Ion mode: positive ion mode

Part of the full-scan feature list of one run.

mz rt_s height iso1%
117.942 403 9.1e0 -
101.960 403 4.1e0 -
158.006 404 1.9e1 -
130.003 404 1.2e1 -
102.012 405 6.5e0 -
1054.145 405 3.0e0 -
111.982 405 2.3e1 -
110.524 406 4.1e0 -
1546.720 406 3.0e0 -
285.175 406 3.0e1 -
125.967 406 3.0e0 -
159.965 407 9.1e0 -
111.523 407 8.1e0 -
129.946 407 3.0e0 -
110.021 408 2.3e1 -
1477.949 408 2.0e0 -
171.992 408 1.5e1 -
102.035 408 4.1e0 -
113.013 409 6.1e0 -
223.998 409 5.1e0 -
110.518 409 7.1e0 -
124.957 409 3.1e0 -
821.310 409 2.0e0 -
100.013 410 6.1e0 -
114.084 410 3.0e0 -
129.946 410 3.0e0 -
103.510 410 3.0e0 -
154.992 410 2.0e1 -
100.511 410 1.6e1 -
208.939 410 4.1e0 -
145.929 411 1.0e1 -
112.968 412 1.2e1 -
111.520 412 1.2e1 -
147.968 412 9.1e0 -
148.474 412 2.0e0 -
111.524 413 9.0e0 -
115.969 414 1.5e1 -
153.003 414 4.1e0 -
128.032 415 2.0e0 -
114.971 415 1.0e1 -
102.032 415 4.2e0 -
493.155 415 3.0e0 -
171.994 416 1.4e1 -
125.964 416 8.1e0 -
100.508 416 1.8e1 -
139.993 416 1.7e1 -
185.991 416 3.0e0 -
154.999 417 1.9e1 -
109.023 417 3.0e0 -
112.953 417 8.1e0 -
241.897 418 1.7e1 -
1461.057 418 3.0e0 -
130.009 418 1.2e1 -
599.300 419 1.1e1 -
100.018 419 3.0e0 -
115.969 419 1.8e1 -
211.136 419 3.0e0 -
616.312 420 6.1e0 -
497.153 420 2.6e1 -
110.021 421 2.6e1 -
139.990 421 1.8e1 -
159.966 421 1.7e1 -
169.987 421 1.3e1 -
185.991 421 3.0e0 -
267.167 421 5.1e0 -
114.976 422 7.4e0 -
140.998 422 5.1e0 -
429.992 422 1.0e1 -
112.018 423 3.2e1 -
111.519 423 1.1e1 -
130.014 423 9.1e0 -
127.966 423 6.4e0 -
160.971 423 5.1e0 -
143.959 423 1.3e1 -
330.080 423 1.3e1 -
171.160 423 3.0e0 -
184.993 424 1.2e1 -
117.956 424 1.0e1 -
112.519 424 7.8e0 -
139.025 424 5.1e0 -
102.124 425 4.1e0 -
100.510 425 1.5e1 -
113.018 425 1.4e1 -
111.523 426 1.3e1 -
142.972 427 8.1e0 -
713.380 427 2.6e1 -
712.204 427 1.5e1 -
159.122 427 1.4e1 -
149.136 428 3.1e1 -
374.297 428 2.4e1 -
154.993 428 1.9e1 -
133.104 428 1.3e1 -
681.436 428 6.1e0 -
149.132 428 3.0e1 -
267.072 428 2.2e1 -
235.171 428 1.7e1 -
391.166 428 5.1e0 -
102.090 428 4.1e0 -
352.231 429 3.2e1 -
177.124 429 1.3e1 -
